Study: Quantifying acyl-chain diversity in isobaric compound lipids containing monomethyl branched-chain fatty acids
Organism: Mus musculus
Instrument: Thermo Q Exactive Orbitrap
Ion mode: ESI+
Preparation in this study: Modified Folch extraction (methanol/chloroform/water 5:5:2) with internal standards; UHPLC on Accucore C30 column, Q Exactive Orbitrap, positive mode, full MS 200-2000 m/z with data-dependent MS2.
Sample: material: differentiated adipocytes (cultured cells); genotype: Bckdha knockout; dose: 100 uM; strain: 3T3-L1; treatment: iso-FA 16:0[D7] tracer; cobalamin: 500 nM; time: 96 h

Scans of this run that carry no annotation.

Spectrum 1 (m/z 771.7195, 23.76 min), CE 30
78.945 : 659; 92.009 : 851; 95.085 : 954; 109.101 : 999; 117.891 : 703; 530.507 : 937; 745.162 : 961

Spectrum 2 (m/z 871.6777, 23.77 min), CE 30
102.127 : 510; 122.862 : 207; 166.017 : 203; 181.783 : 252; 442.096 : 262; 463.110 : 215; 519.558 : 270; 611.896 : 283;
617.446 : 300; 648.775 : 292; 723.235 : 250; 825.356 : 227; 831.325 : 240; 871.670 : 999

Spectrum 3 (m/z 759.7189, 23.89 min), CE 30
57.070 : 684; 71.085 : 554; 95.085 : 766; 109.101 : 564; 214.989 : 503; 216.809 : 721; 344.075 : 595; 479.404 : 554;
516.497 : 640; 528.496 : 959; 759.714 : 999

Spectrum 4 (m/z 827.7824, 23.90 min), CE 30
58.075 : 807; 69.049 : 807; 85.887 : 763; 88.879 : 899; 131.993 : 852; 148.892 : 961; 200.829 : 962; 278.252 : 914;
428.505 : 976; 439.682 : 961; 479.138 : 999; 641.256 : 977

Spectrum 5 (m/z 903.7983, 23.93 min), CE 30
67.054 : 999; 81.070 : 890; 92.010 : 621; 95.085 : 797; 96.091 : 417; 109.101 : 824; 135.117 : 502; 219.021 : 380;
345.149 : 417; 355.001 : 461; 474.414 : 566; 556.532 : 575

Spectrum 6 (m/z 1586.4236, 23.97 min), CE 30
112.667 : 36; 310.911 : 61; 465.653 : 66; 528.502 : 93; 541.426 : 77; 750.029 : 78; 766.361 : 76; 804.702 : 999;
805.709 : 998; 1129.868 : 85

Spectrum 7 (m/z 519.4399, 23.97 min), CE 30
55.054 : 497; 57.070 : 246; 67.054 : 711; 69.070 : 897; 79.054 : 164; 81.070 : 803; 83.085 : 832; 93.069 : 393;
95.085 : 778; 97.101 : 522; 107.085 : 215; 109.101 : 838; 111.117 : 186; 113.095 : 160; 121.101 : 999; 123.117 : 191;
135.116 : 604; 149.132 : 179; 191.179 : 202; 237.221 : 210; 245.947 : 154; 287.954 : 161; 290.346 : 200; 341.270 : 196;
392.232 : 188; 409.746 : 159; 450.210 : 177; 519.436 : 841

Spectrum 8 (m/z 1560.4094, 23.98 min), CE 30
123.080 : 58; 204.144 : 85; 229.939 : 81; 251.866 : 96; 259.497 : 87; 265.007 : 98; 275.847 : 95; 416.231 : 108;
419.290 : 117; 528.501 : 138; 551.181 : 117; 778.692 : 403; 779.690 : 629; 804.704 : 999; 805.708 : 916

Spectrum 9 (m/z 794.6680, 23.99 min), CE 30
57.070 : 830; 68.881 : 685; 107.082 : 681; 152.958 : 823; 224.835 : 856; 453.664 : 999; 498.233 : 899; 530.724 : 937;
617.435 : 973; 712.244 : 902

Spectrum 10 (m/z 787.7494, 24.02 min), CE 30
86.966 : 694; 92.011 : 999; 97.089 : 708; 135.972 : 779; 272.138 : 914; 410.463 : 737; 441.023 : 822

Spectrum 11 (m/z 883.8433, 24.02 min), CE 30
74.096 : 31; 85.101 : 53; 102.127 : 999

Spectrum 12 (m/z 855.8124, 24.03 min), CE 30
74.096 : 999

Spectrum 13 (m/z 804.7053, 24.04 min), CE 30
57.070 : 141; 67.054 : 145; 69.070 : 263; 71.085 : 101; 74.096 : 134; 81.070 : 381; 83.085 : 269; 92.009 : 177;
93.070 : 71; 95.085 : 304; 97.101 : 157; 109.101 : 221; 121.100 : 221; 123.117 : 139; 135.116 : 166; 237.220 : 84;
505.417 : 67; 507.438 : 71; 519.437 : 97; 528.498 : 191; 533.457 : 217; 535.471 : 90; 541.417 : 178; 547.469 : 90;
550.483 : 195; 556.531 : 112; 578.506 : 131; 804.700 : 999

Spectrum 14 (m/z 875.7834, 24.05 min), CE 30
67.054 : 35; 74.096 : 999; 75.100 : 82; 81.070 : 42; 83.085 : 21; 91.054 : 23; 92.009 : 23; 93.070 : 24;
95.085 : 43; 117.070 : 20; 119.085 : 22; 121.102 : 22; 131.085 : 27; 145.101 : 23; 201.162 : 27; 311.257 : 25;
320.319 : 27; 556.531 : 82

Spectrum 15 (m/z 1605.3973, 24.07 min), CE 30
127.843 : 123; 153.829 : 178; 187.805 : 154; 247.819 : 203; 370.661 : 230; 424.729 : 211; 507.362 : 220; 569.450 : 305;
804.704 : 422; 823.675 : 999; 824.680 : 498; 845.347 : 270

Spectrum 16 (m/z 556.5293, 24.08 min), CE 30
57.912 : 287; 59.049 : 291; 65.094 : 275; 67.054 : 300; 81.070 : 417; 92.008 : 999; 92.014 : 485; 95.086 : 768;
96.092 : 365; 107.085 : 333; 121.101 : 490; 172.023 : 308; 556.533 : 747

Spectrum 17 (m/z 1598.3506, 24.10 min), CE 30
112.139 : 35; 135.117 : 41; 213.982 : 40; 222.955 : 44; 262.026 : 46; 262.552 : 42; 313.033 : 49; 370.348 : 61;
521.461 : 64; 543.434 : 103; 547.470 : 166; 548.472 : 61; 569.455 : 240; 570.459 : 139; 797.654 : 575; 798.663 : 550;
823.679 : 789; 824.679 : 999; 911.689 : 64; 981.002 : 75

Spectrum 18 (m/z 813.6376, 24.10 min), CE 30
79.875 : 208; 81.616 : 219; 89.573 : 278; 91.350 : 225; 92.008 : 999; 118.060 : 235; 143.704 : 227

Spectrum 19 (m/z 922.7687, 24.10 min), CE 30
67.054 : 758; 69.070 : 591; 81.069 : 922; 88.112 : 809; 95.085 : 999; 97.101 : 861; 109.101 : 893; 135.116 : 580;
306.950 : 602; 314.756 : 606; 404.159 : 666; 478.344 : 689; 703.901 : 726

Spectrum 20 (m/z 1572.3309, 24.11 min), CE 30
110.979 : 33; 117.204 : 38; 230.560 : 55; 297.306 : 60; 547.468 : 83; 569.454 : 182; 731.350 : 74; 771.648 : 228;
797.661 : 999; 823.678 : 469; 1088.219 : 87; 1570.164 : 88

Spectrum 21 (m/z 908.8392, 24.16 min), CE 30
67.054 : 330; 69.070 : 308; 81.070 : 736; 91.054 : 785; 92.012 : 295; 93.070 : 413; 95.085 : 656; 96.092 : 342;
109.101 : 384; 111.080 : 378; 119.086 : 509; 121.101 : 398; 125.132 : 303; 131.085 : 354; 135.117 : 400; 320.317 : 383;
432.028 : 347; 454.968 : 319; 563.572 : 999; 630.544 : 541; 746.031 : 352

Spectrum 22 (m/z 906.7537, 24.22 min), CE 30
67.054 : 178; 69.070 : 139; 77.104 : 109; 88.063 : 102; 88.112 : 136; 95.085 : 311; 97.101 : 132; 102.127 : 196;
134.990 : 123; 154.937 : 117; 195.964 : 119; 320.856 : 145; 351.229 : 157; 556.526 : 180; 578.511 : 253; 643.459 : 186;
652.528 : 149; 906.746 : 999

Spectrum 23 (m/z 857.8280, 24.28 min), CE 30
71.085 : 22; 88.112 : 999; 92.005 : 20; 92.011 : 22; 95.085 : 21

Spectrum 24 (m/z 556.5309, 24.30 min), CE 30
60.089 : 190; 67.054 : 226; 67.970 : 130; 69.070 : 356; 71.085 : 165; 72.042 : 120; 81.070 : 478; 83.085 : 435;
84.092 : 129; 89.060 : 151; 95.085 : 381; 97.101 : 179; 109.101 : 275; 120.949 : 167; 121.100 : 196; 135.117 : 299;
353.146 : 177; 436.491 : 170; 482.226 : 154; 556.534 : 999

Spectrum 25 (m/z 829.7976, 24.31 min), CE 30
60.081 : 999; 65.883 : 40; 92.007 : 135; 299.796 : 60; 370.865 : 55; 385.785 : 52; 484.991 : 56; 647.602 : 51;
647.797 : 59; 737.104 : 54; 790.547 : 52

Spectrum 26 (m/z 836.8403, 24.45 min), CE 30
67.054 : 22; 74.096 : 999; 81.070 : 35; 88.112 : 55; 92.011 : 42; 121.101 : 22; 565.506 : 25

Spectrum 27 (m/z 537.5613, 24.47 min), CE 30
57.070 : 236; 60.089 : 188; 67.054 : 130; 71.085 : 139; 74.105 : 202; 75.110 : 151; 81.070 : 372; 82.076 : 231;
86.103 : 132; 88.120 : 187; 93.037 : 230; 95.085 : 459; 96.091 : 356; 98.104 : 191; 100.119 : 202; 101.126 : 127;
110.108 : 163; 282.277 : 371; 312.362 : 139; 537.562 : 999

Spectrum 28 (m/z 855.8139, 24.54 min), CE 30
65.884 : 676; 69.966 : 685; 81.070 : 945; 92.011 : 971; 313.359 : 777; 494.185 : 883; 545.959 : 860; 549.477 : 994;
579.845 : 960; 584.553 : 999

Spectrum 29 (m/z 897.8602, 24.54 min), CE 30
71.085 : 24; 81.070 : 20; 88.112 : 999

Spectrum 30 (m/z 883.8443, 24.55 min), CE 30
74.096 : 999

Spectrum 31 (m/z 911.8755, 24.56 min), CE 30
85.101 : 41; 102.127 : 999

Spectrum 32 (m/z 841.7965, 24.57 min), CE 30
81.070 : 188; 92.011 : 999; 93.867 : 135; 93.895 : 119; 241.750 : 131; 521.137 : 174; 568.985 : 155

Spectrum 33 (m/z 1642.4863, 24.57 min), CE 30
361.528 : 20; 440.355 : 22; 547.470 : 82; 548.478 : 29; 556.531 : 103; 557.535 : 46; 569.454 : 95; 570.455 : 39;
578.515 : 165; 579.516 : 91; 832.735 : 999; 833.740 : 951; 925.339 : 30; 1402.659 : 30; 1498.395 : 33

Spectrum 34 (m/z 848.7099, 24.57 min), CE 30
60.081 : 999; 67.054 : 401; 74.096 : 388; 77.933 : 308; 81.070 : 446; 82.988 : 345; 83.074 : 337; 92.009 : 381;
107.985 : 350; 110.105 : 489; 148.121 : 399; 174.093 : 383; 360.170 : 397; 493.799 : 395; 648.034 : 418

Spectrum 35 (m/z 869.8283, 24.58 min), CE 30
92.009 : 999; 120.969 : 256; 252.285 : 242; 258.103 : 251; 311.865 : 244; 637.143 : 317; 863.008 : 285

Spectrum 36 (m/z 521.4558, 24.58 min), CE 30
55.054 : 232; 57.070 : 999; 67.054 : 514; 69.070 : 710; 71.085 : 834; 79.054 : 133; 81.070 : 861; 82.958 : 93;
83.085 : 583; 85.101 : 260; 92.010 : 876; 93.070 : 212; 95.085 : 883; 97.101 : 390; 99.913 : 115; 105.100 : 102;
107.085 : 227; 109.101 : 547; 111.116 : 167; 121.101 : 290; 123.117 : 197; 135.117 : 275; 137.132 : 261; 211.205 : 272;
228.861 : 129; 359.367 : 120; 521.449 : 846

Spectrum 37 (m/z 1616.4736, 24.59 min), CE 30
111.847 : 43; 123.248 : 42; 143.751 : 53; 155.266 : 55; 160.790 : 55; 168.998 : 54; 285.853 : 90; 403.200 : 94;
493.854 : 94; 557.531 : 90; 578.510 : 197; 801.045 : 107; 806.722 : 474; 807.722 : 486; 832.733 : 999; 833.736 : 968;
1052.409 : 110; 1072.811 : 117; 1396.057 : 124

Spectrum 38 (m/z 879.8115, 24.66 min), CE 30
67.054 : 349; 69.070 : 296; 81.070 : 638; 83.085 : 489; 88.112 : 486; 92.011 : 999; 95.085 : 653; 102.127 : 465;
109.101 : 431; 121.101 : 506; 123.116 : 341; 137.132 : 332; 149.131 : 298; 163.148 : 304; 257.001 : 270; 556.528 : 616;
707.392 : 310; 785.143 : 304

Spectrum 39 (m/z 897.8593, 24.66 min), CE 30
67.054 : 24; 69.070 : 22; 71.086 : 23; 81.070 : 33; 88.112 : 999; 93.070 : 22; 95.085 : 35; 550.495 : 20

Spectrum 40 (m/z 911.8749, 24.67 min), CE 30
85.101 : 27; 102.127 : 999

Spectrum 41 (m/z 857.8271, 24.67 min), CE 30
74.096 : 999; 92.010 : 28

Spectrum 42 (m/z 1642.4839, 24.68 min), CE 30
113.765 : 21; 120.120 : 22; 127.305 : 23; 141.111 : 23; 141.574 : 23; 154.154 : 26; 201.810 : 29; 310.133 : 34;
556.532 : 48; 569.448 : 51; 578.515 : 124; 719.732 : 45; 806.721 : 55; 832.733 : 999; 858.751 : 116; 1001.911 : 57

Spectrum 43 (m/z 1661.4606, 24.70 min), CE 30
139.741 : 52; 146.449 : 64; 158.713 : 71; 163.216 : 72; 236.261 : 81; 384.078 : 88; 427.422 : 90; 471.288 : 95;
547.470 : 110; 569.454 : 180; 597.488 : 164; 832.738 : 526; 833.739 : 560; 851.708 : 999; 852.707 : 835; 1085.080 : 113;
1169.233 : 129

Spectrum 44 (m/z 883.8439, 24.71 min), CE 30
74.096 : 999

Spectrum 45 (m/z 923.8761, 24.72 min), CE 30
69.070 : 20; 81.070 : 36; 83.085 : 21; 88.112 : 999; 92.006 : 45; 92.012 : 76; 105.070 : 23

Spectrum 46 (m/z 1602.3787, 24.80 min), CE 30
127.653 : 30; 152.939 : 34; 163.750 : 30; 216.523 : 35; 243.936 : 35; 314.774 : 47; 482.519 : 45; 521.453 : 58;
543.432 : 66; 549.490 : 134; 569.454 : 72; 571.469 : 113; 799.672 : 586; 825.692 : 999

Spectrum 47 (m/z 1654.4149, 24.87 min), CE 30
225.664 : 103; 270.980 : 132; 359.303 : 138; 483.480 : 177; 547.474 : 147; 569.446 : 198; 571.470 : 177; 597.487 : 231;
714.358 : 163; 825.694 : 539; 826.697 : 408; 851.708 : 999; 852.716 : 817; 1528.294 : 196; 1529.946 : 185

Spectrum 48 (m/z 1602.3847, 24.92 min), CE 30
120.550 : 77; 139.471 : 81; 246.368 : 136; 285.647 : 114; 373.607 : 160; 425.376 : 150; 426.543 : 159; 541.330 : 150;
571.469 : 212; 688.537 : 169; 799.676 : 707; 800.678 : 493; 811.612 : 173; 825.691 : 989; 826.696 : 999

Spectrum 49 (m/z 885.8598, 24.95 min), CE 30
71.085 : 22; 81.070 : 23; 88.112 : 999; 102.128 : 39; 262.252 : 23

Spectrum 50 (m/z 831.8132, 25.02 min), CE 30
60.081 : 999; 105.086 : 61; 364.278 : 72; 403.110 : 71

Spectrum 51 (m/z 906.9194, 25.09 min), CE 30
88.112 : 999; 585.564 : 21
